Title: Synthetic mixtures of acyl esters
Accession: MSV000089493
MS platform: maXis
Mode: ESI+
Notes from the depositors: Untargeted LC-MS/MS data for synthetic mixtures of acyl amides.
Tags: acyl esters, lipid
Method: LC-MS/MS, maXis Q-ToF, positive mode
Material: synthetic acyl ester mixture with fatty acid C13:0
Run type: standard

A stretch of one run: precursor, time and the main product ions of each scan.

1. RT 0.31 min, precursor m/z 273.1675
<mzs>151.000 157.011 164.109 166.996 185.007 193.113 194.990 212.046 213.002 271.151 273.168</mzs>
<intensities>0.12 0.04 0.04 0.11 0.07 0.02 0.16 0.04 0.04 0.04 1.00</intensities>

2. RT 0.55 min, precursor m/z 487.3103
<mzs>145.099 159.118 161.132 209.129 213.163 245.154 261.188 269.137 273.186 337.260 338.257 355.263 356.267 373.277 425.272</mzs>
<intensities>0.04 0.07 0.07 0.05 0.07 0.06 0.06 0.05 0.07 0.06 0.04 1.00 0.23 0.17 0.06</intensities>

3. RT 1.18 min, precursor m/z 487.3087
<mzs>147.117 159.121 199.151 211.150 213.165 215.180 227.139 227.182 241.191 245.158 247.168 255.211 319.241 337.252 355.263 356.265 357.271 373.271</mzs>
<intensities>0.05 0.05 0.03 0.05 0.07 0.04 0.05 0.05 0.04 0.12 0.04 0.03 0.04 0.11 1.00 0.34 0.03 0.09</intensities>

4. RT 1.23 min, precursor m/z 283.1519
<mzs>152.946 240.233 241.239 283.152</mzs>
<intensities>0.06 1.00 0.11 0.13</intensities>

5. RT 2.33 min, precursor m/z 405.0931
<mzs>152.063 153.068 171.080 215.026 229.099 233.034 251.048 325.195 327.079 328.082 329.084</mzs>
<intensities>0.02 0.11 0.04 0.03 0.04 0.15 0.06 0.03 1.00 0.23 0.04</intensities>

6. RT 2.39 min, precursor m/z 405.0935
<mzs>152.064 228.094 229.101 233.036 251.046 325.200 327.079 328.082 329.082</mzs>
<intensities>0.03 0.04 0.03 0.14 0.06 0.04 1.00 0.20 0.03</intensities>

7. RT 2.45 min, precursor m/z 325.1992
<mzs>152.062 153.070 154.076 155.069 167.084 168.056 171.080 175.015 178.076 179.063 179.083 186.926 195.081 215.026 223.074 228.092 229.098 233.037 234.040 251.048 252.054 325.198</mzs>
<intensities>0.91 0.95 0.11 0.11 0.20 0.19 0.11 0.16 0.08 0.08 0.07 0.08 0.10 0.49 0.08 0.38 0.17 1.00 0.17 0.69 0.08 0.97</intensities>

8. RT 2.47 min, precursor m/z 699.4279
<mzs>265.142 269.136 325.200 326.207 395.165 397.219 398.222 399.226</mzs>
<intensities>0.15 0.12 0.26 0.14 0.06 1.00 0.12 0.05</intensities>

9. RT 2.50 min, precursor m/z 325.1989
<mzs>152.061 153.070 154.072 155.065 167.084 168.057 169.066 171.081 175.016 179.062 187.032 195.082 215.025 223.080 228.093 229.099 233.036 234.042 251.047 252.048 309.070 325.201</mzs>
<intensities>0.89 0.73 0.06 0.04 0.10 0.23 0.11 0.10 0.06 0.03 0.04 0.10 0.46 0.09 0.37 0.21 1.00 0.13 0.90 0.09 0.04 0.19</intensities>

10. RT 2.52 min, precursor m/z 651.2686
<mzs>255.122 322.233 322.274 323.147 323.271 325.199 326.199 327.079 329.155</mzs>
<intensities>0.04 0.09 0.08 0.12 0.06 1.00 0.22 0.14 0.04</intensities>

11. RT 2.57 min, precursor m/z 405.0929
<mzs>153.068 170.953 171.084 215.026 223.081 228.093 233.038 251.043 288.191 327.079 328.081</mzs>
<intensities>0.10 0.04 0.04 0.06 0.04 0.05 0.16 0.06 0.06 1.00 0.17</intensities>

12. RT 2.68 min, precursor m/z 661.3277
<mzs>318.241 319.224 320.253 321.146 321.241 322.245 323.145 323.243 325.160 325.199 337.212 339.238 343.222 355.213 359.214 363.076 364.080 365.086</mzs>
<intensities>0.02 0.02 0.02 0.02 1.00 0.22 0.03 0.02 0.02 0.03 0.02 0.02 0.08 0.03 0.02 0.41 0.13 0.03</intensities>

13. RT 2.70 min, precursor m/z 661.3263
<mzs>195.102 319.224 320.223 320.252 321.171 321.240 322.243 323.109 323.143 323.185 323.254 343.226 355.216 363.076 364.080 381.089 659.356</mzs>
<intensities>0.02 0.03 0.02 0.01 0.03 1.00 0.22 0.01 0.02 0.02 0.02 0.08 0.04 0.41 0.10 0.02 0.02</intensities>

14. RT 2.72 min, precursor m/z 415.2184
<mzs>152.063 167.087 223.100 228.090 235.170 241.111 247.053 259.122 319.195 337.204 341.095 355.215</mzs>
<intensities>0.06 0.04 0.04 0.04 0.04 0.11 0.13 0.17 0.11 0.35 1.00 0.20</intensities>

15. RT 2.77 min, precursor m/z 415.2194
<mzs>214.217 241.109 247.060 251.199 259.125 260.097 319.197 337.206 338.211 341.093 355.213</mzs>
<intensities>0.18 0.09 0.06 0.05 0.07 0.05 0.08 0.30 0.06 1.00 0.14</intensities>

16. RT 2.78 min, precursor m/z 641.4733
<mzs>165.093 209.079 214.213 281.136 301.141 321.241 339.216 341.094 341.156 341.212 342.098 343.221 344.227 345.225 353.178 355.218 365.139 605.453 639.414</mzs>
<intensities>0.02 0.02 0.03 0.02 0.03 0.06 0.07 1.00 0.03 0.04 0.16 0.95 0.17 0.04 0.03 0.06 0.03 0.03 0.02</intensities>

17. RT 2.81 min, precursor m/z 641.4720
<mzs>181.083 223.101 323.150 335.171 339.214 340.221 341.095 341.211 342.097 343.101 343.222 344.225 353.177 355.230 356.219 359.213 365.130 603.456 605.459 606.458 639.408 639.880</mzs>
<intensities>0.02 0.02 0.02 0.02 0.04 0.05 1.00 0.02 0.24 0.03 0.84 0.11 0.03 0.02 0.02 0.03 0.02 0.03 0.03 0.03 0.03 0.02</intensities>

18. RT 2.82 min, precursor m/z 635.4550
<mzs>209.077 235.130 241.113 259.120 293.136 295.118 319.198 321.240 335.135 337.096 337.205 338.210 339.214 340.232 341.094 342.095 355.216 356.218 357.220 373.223 374.230 635.448</mzs>
<intensities>0.03 0.02 0.04 0.08 0.02 0.11 0.05 0.08 0.03 0.03 0.42 0.07 0.45 0.04 1.00 0.02 0.85 0.18 0.04 0.07 0.03 0.07</intensities>

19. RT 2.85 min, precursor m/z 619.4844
<mzs>303.217 304.217 321.240 322.243 323.243 331.954 339.237 340.241 341.240 351.960 357.251 393.970 413.977 415.974 455.987 475.994 477.988 540.006 541.009 558.017 603.454 619.476</mzs>
<intensities>0.02 0.01 1.00 0.19 0.03 0.02 0.18 0.05 0.03 0.01 0.01 0.05 0.02 0.03 0.04 0.05 0.07 0.18 0.02 0.06 0.02 0.02</intensities>

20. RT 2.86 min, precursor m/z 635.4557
<mzs>223.099 241.113 259.120 293.135 295.115 295.154 319.195 321.239 337.166 337.206 338.209 339.143 339.217 340.215 341.094 342.096 355.216 356.218 357.217 373.228 374.231 635.458</mzs>
<intensities>0.02 0.03 0.10 0.01 0.02 0.02 0.04 0.02 0.02 0.32 0.06 0.02 0.12 0.02 1.00 0.05 0.77 0.13 0.02 0.07 0.02 0.06</intensities>

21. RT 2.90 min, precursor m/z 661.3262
<mzs>263.203 319.148 319.224 320.246 321.127 321.204 321.240 322.208 322.245 323.145 323.186 323.222 324.150 325.204 339.212 341.099 363.076 364.078</mzs>
<intensities>0.02 0.03 0.15 0.05 0.04 0.18 1.00 0.03 0.26 0.10 0.04 0.05 0.03 0.08 0.02 0.03 0.44 0.07</intensities>

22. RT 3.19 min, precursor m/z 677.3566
<mzs>265.143 320.255 321.131 321.231 322.243 323.146 323.182 323.226 323.254 324.260 325.157 325.199 345.242 355.112 363.170 377.092 378.095 379.249 396.106 677.354</mzs>
<intensities>0.03 0.03 0.04 0.04 0.07 0.11 0.03 0.13 0.33 0.07 0.03 0.10 0.06 0.03 0.03 1.00 0.16 0.03 0.03 0.15</intensities>

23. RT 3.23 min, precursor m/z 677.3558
<mzs>321.124 321.169 321.200 321.242 322.236 323.148 323.220 323.256 324.154 324.222 324.259 325.125 325.166 325.201 327.228 345.240 377.092 378.094 379.098 379.281 395.098 677.353</mzs>
<intensities>0.03 0.03 0.02 0.05 0.04 0.04 0.08 0.23 0.02 0.02 0.05 0.02 0.02 0.06 0.03 0.06 1.00 0.23 0.05 0.03 0.02 0.19</intensities>

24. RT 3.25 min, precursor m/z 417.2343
<mzs>165.069 166.078 247.056 321.210 322.212 339.220 340.222 341.225 355.109 356.112 357.111 357.229 358.230 375.240 377.089 378.099</mzs>
<intensities>0.16 0.15 0.05 0.32 0.09 0.50 0.19 0.06 1.00 0.46 0.06 0.22 0.05 0.12 0.35 0.14</intensities>

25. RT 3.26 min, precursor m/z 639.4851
<mzs>209.080 283.145 295.115 321.210 322.215 337.125 337.192 339.145 339.221 340.223 341.160 341.237 345.233 357.192 357.232 358.234 359.231 361.220 375.243 376.244 438.227 639.488</mzs>
<intensities>0.03 0.03 0.03 0.16 0.03 0.03 0.02 0.03 0.83 0.16 0.02 0.03 0.02 0.06 1.00 0.17 0.02 0.03 0.74 0.20 0.02 0.26</intensities>

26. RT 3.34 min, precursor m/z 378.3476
<mzs>195.097 251.131 253.147 269.144 271.157 272.164 285.197 287.154 289.118 289.168 290.176 305.166 307.179 343.232 344.223 355.187 360.337 378.345</mzs>
<intensities>0.05 0.07 0.23 0.05 0.27 0.05 0.06 0.19 0.05 1.00 0.05 0.19 0.16 0.05 0.06 0.11 0.05 0.23</intensities>

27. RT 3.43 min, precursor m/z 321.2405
<mzs>147.118 149.132 151.110 165.128 207.175 237.169 238.174 239.173 242.249 243.252 253.163 255.181 273.189 291.201 292.203 293.202 321.242</mzs>
<intensities>0.04 0.06 0.04 0.04 0.07 0.12 0.04 0.06 1.00 0.13 0.04 0.14 0.13 0.57 0.14 0.14 0.21</intensities>

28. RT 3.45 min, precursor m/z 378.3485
<mzs>191.064 209.076 253.149 271.158 273.157 289.169 290.171 291.179 293.132 307.112 307.177 343.220 355.187 360.343 373.237 378.350</mzs>
<intensities>0.03 0.03 0.27 0.48 0.02 1.00 0.04 0.03 0.03 0.02 0.12 0.04 0.03 0.02 0.03 0.39</intensities>

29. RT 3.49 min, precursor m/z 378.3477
<mzs>149.023 149.131 153.128 197.117 209.086 253.148 271.158 272.158 289.169 290.170 291.202 307.182 312.188 355.191 378.349</mzs>
<intensities>0.03 0.02 0.02 0.02 0.02 0.26 0.52 0.03 1.00 0.07 0.02 0.10 0.02 0.02 0.22</intensities>

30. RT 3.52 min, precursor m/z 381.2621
<mzs>149.137 150.027 173.134 181.088 209.081 211.130 253.147 254.152 271.159 272.162 273.164 289.170 290.171 291.175 293.168 295.212 307.178 309.168 378.351 379.215 379.283 381.264</mzs>
<intensities>0.02 0.02 0.02 0.01 0.02 0.03 0.27 0.06 0.47 0.04 0.02 1.00 0.18 0.03 0.01 0.02 0.13 0.02 0.03 0.02 0.07 0.35</intensities>

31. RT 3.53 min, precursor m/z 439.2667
<mzs>155.067 156.070 192.120 193.081 209.083 233.114 237.111 242.217 249.106 251.122 269.135 270.140 271.146 281.138 307.188 308.190 353.190 363.165 436.353 437.184 437.259 439.267</mzs>
<intensities>0.07 0.02 0.02 0.02 0.03 0.04 0.03 0.02 0.02 0.04 0.46 0.09 0.02 0.02 0.64 0.14 0.02 0.02 0.02 0.03 0.03 1.00</intensities>

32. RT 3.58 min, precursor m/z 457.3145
<mzs>149.134 296.296 457.315</mzs>
<intensities>0.05 0.14 1.00</intensities>

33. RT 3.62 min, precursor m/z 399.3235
<mzs>147.114 149.132 161.133 163.149 177.127 181.087 181.121 187.148 189.158 201.166 202.086 203.145 211.149 215.179 221.148 233.157 261.184 267.121 321.247 341.097 357.281</mzs>
<intensities>0.32 0.33 0.36 0.32 0.35 0.32 0.37 0.28 0.44 0.61 0.27 0.34 0.26 0.34 0.33 0.27 0.30 0.41 0.40 0.30 1.00</intensities>

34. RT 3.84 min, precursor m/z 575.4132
<mzs>193.081 255.126 259.164 332.194 333.179 573.360 575.413</mzs>
<intensities>0.05 0.03 0.04 0.04 0.04 0.18 1.00</intensities>

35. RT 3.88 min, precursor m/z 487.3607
<mzs>265.098 485.311 487.361</mzs>
<intensities>0.02 0.13 1.00</intensities>

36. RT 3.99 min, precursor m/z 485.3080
<mzs>151.113 163.146 289.179 485.309</mzs>
<intensities>0.03 0.03 0.03 1.00</intensities>

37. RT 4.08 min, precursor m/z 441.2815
<mzs>183.138 237.115 439.226 441.283</mzs>
<intensities>0.05 0.07 0.06 1.00</intensities>

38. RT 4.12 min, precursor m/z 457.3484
<mzs>171.112 177.162 295.151 381.264 455.294 457.350</mzs>
<intensities>0.05 0.06 0.06 0.05 0.10 1.00</intensities>

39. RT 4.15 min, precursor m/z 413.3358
<mzs>147.116 155.111 161.132 175.145 177.126 187.152 195.098 201.164 203.180 209.080 215.176 267.123 285.010 293.177 311.189 321.252 329.201 331.216 377.324 411.269</mzs>
<intensities>0.46 0.37 1.00 0.51 0.43 0.59 0.40 0.68 0.43 0.42 0.49 0.41 0.38 0.62 0.52 0.41 0.86 0.45 0.47 0.52</intensities>

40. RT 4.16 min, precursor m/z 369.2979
<mzs>179.105 181.081 184.167 209.078 228.227 237.109 293.183 311.188 312.203 324.321 325.331 329.200 352.358 353.360 367.208 369.299</mzs>
<intensities>0.05 0.08 0.07 0.09 0.09 0.06 0.10 0.28 0.08 0.16 0.09 0.10 0.93 0.23 0.06 1.00</intensities>

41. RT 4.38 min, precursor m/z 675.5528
<mzs>284.297 337.272 338.279 363.252 364.252 376.326 391.279 393.302 394.288 395.277 396.283 595.462 672.938</mzs>
<intensities>0.04 1.00 0.09 0.83 0.10 0.04 0.04 0.08 0.04 0.45 0.06 0.05 0.04</intensities>

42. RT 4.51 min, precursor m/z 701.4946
<mzs>159.038 181.084 197.190 259.165 260.168 261.172 277.175 329.161 349.170 351.252 363.289 371.213 373.233 374.237 375.238 375.286 376.284 377.293 378.301</mzs>
<intensities>0.05 0.01 0.01 0.98 0.14 0.01 0.02 0.02 0.02 0.02 0.01 0.02 1.00 0.19 0.02 0.05 0.05 0.01 0.02</intensities>

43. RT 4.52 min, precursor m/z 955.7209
<mzs>351.250 352.255 413.266 414.268 431.276 625.449 627.459 628.462 629.466</mzs>
<intensities>0.20 0.06 0.29 0.08 0.01 0.02 1.00 0.40 0.09</intensities>

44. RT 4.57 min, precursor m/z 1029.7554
<mzs>259.164 260.168 373.233 374.237 375.239 701.494</mzs>
<intensities>0.16 0.02 1.00 0.22 0.03 0.01</intensities>

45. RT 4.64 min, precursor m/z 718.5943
<mzs>339.240 363.288 364.292 365.293 376.317 377.265 378.298 379.301 380.305</mzs>
<intensities>0.02 0.89 0.21 0.02 0.01 0.03 1.00 0.22 0.04</intensities>

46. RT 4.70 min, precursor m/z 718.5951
<mzs>197.079 255.121 311.147 362.311 363.212 363.287 364.290 365.129 365.165 365.187 365.296 367.176 377.271 378.298 379.302 380.307 409.296 716.465 716.965</mzs>
<intensities>0.01 0.01 0.01 0.01 0.01 0.91 0.23 0.02 0.02 0.02 0.05 0.02 0.05 1.00 0.23 0.05 0.01 0.04 0.03</intensities>

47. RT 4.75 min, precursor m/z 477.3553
<mzs>165.051 193.085 195.099 197.077 223.099 235.107 283.255 321.240 322.250 409.288 475.307 477.354</mzs>
<intensities>0.04 0.05 0.05 0.08 0.05 0.05 0.06 0.56 0.09 0.06 0.07 1.00</intensities>

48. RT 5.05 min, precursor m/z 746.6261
<mzs>153.127 171.136 197.078 283.261 325.312 365.304 366.309 377.303 378.305 379.314 391.283 392.313 393.316 394.318 403.198 403.317 404.315 405.261 405.300 407.319 408.297 423.312</mzs>
<intensities>0.02 0.02 0.01 0.02 0.02 0.08 0.01 1.00 0.25 0.03 0.07 0.47 0.11 0.02 0.02 0.02 0.08 0.02 0.03 0.03 0.01 0.02</intensities>

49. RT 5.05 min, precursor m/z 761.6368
<mzs>265.258 266.256 283.263 284.265 325.311 365.303 377.301 391.282 392.313 393.317 404.316 418.330 419.201 419.317 420.335 421.322 422.327 423.309 424.273 424.313 759.406 759.644</mzs>
<intensities>0.02 0.02 0.02 0.03 0.02 0.12 0.05 0.25 0.15 0.04 0.02 0.02 0.02 0.03 0.02 0.06 0.02 1.00 0.01 0.09 0.02 0.03</intensities>

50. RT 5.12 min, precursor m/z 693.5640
<mzs>165.088 335.221 337.126 337.164 337.271 338.276 339.144 341.156 355.262 360.299 379.282 380.286 381.289</mzs>
<intensities>0.01 0.01 0.02 0.02 0.54 0.11 0.02 0.02 0.01 0.01 1.00 0.26 0.04</intensities>

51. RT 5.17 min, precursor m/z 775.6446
<mzs>149.133 179.179 195.139 197.190 198.193 215.201 216.204 233.212 234.214 323.274 339.290 341.285 357.301 358.305 359.295 360.300 401.344 418.331 419.318 420.319 423.309 424.312</mzs>
<intensities>0.02 0.02 0.02 0.85 0.12 0.53 0.07 0.14 0.02 0.03 0.08 0.03 0.12 0.03 0.12 0.03 0.02 0.10 0.08 0.03 1.00 0.11</intensities>

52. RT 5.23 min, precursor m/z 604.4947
<mzs>159.117 185.131 199.147 209.134 211.149 213.164 227.143 227.179 228.146 229.157 255.174 260.200 293.226 319.243 320.246 335.236 337.253 338.256 353.249 354.279 355.282 372.290</mzs>
<intensities>0.08 0.04 0.10 0.17 0.04 0.10 0.22 0.05 0.05 0.05 0.04 0.04 0.04 0.30 0.08 0.04 0.68 0.21 0.08 1.00 0.25 0.05</intensities>

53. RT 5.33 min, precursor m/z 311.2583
<mzs>181.079 237.108 270.279 271.283 309.174</mzs>
<intensities>0.14 0.12 1.00 0.20 0.14</intensities>

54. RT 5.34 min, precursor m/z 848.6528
<mzs>251.126 351.250 352.255 406.329 407.334 437.325 465.319 466.322 467.324</mzs>
<intensities>0.02 0.07 0.02 0.13 0.03 0.01 1.00 0.28 0.04</intensities>

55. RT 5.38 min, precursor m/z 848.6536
<mzs>197.078 253.110 323.262 351.249 379.323 419.202 435.342 437.216 437.324 438.326 451.343 463.340 465.320 466.320 489.397 491.334 492.337 493.387 494.387 505.389 506.395 523.361</mzs>
<intensities>0.02 0.02 0.03 0.02 0.04 0.02 0.02 0.02 1.00 0.23 0.08 0.04 0.20 0.05 0.02 0.13 0.04 0.32 0.08 0.04 0.02 0.03</intensities>

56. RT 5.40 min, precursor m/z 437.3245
<mzs>149.133 152.066 153.129 163.147 167.085 167.140 168.087 177.162 197.107 209.079 209.189 211.130 225.144 239.163 240.232 247.244 265.252 293.137 307.152 339.324 435.242 437.325</mzs>
<intensities>0.02 0.01 0.02 0.02 0.12 0.01 0.02 0.01 0.02 0.02 0.02 0.02 0.02 0.02 0.01 0.02 0.02 0.01 0.01 0.02 0.01 1.00</intensities>

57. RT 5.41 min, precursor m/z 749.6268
<mzs>377.271 379.319 380.321 381.326 393.299 394.302</mzs>
<intensities>0.01 1.00 0.25 0.03 0.18 0.04</intensities>

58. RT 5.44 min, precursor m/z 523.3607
<mzs>167.142 197.114 239.176 240.177 266.250 269.136 270.137 325.200 343.298 349.237 350.238 353.231 354.238 363.251 391.283 392.296 420.236 488.333 520.360 521.266 521.344 523.361</mzs>
<intensities>0.06 0.03 0.04 0.02 0.02 0.10 0.02 0.03 0.03 0.31 0.04 0.19 0.05 0.06 0.11 0.01 0.02 0.04 0.04 0.01 0.03 1.00</intensities>

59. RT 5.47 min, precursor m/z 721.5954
<mzs>179.103 349.295 351.143 351.288 352.291 353.157 353.293 381.301 393.298 394.302 395.303</mzs>
<intensities>0.02 0.01 0.01 0.53 0.11 0.03 0.02 0.01 1.00 0.22 0.03</intensities>

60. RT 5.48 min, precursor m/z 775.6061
<mzs>192.137 355.266 369.283 393.298 394.305 401.304 402.310 403.192 404.315 405.228 405.259 405.309 406.264 406.329 407.161 407.207 407.330 408.333 409.190 409.277 437.326 438.326</mzs>
<intensities>0.03 0.02 0.01 0.05 0.02 0.02 0.02 0.02 0.26 0.02 0.02 0.08 0.02 1.00 0.02 0.02 0.23 0.04 0.02 0.07 0.17 0.02</intensities>
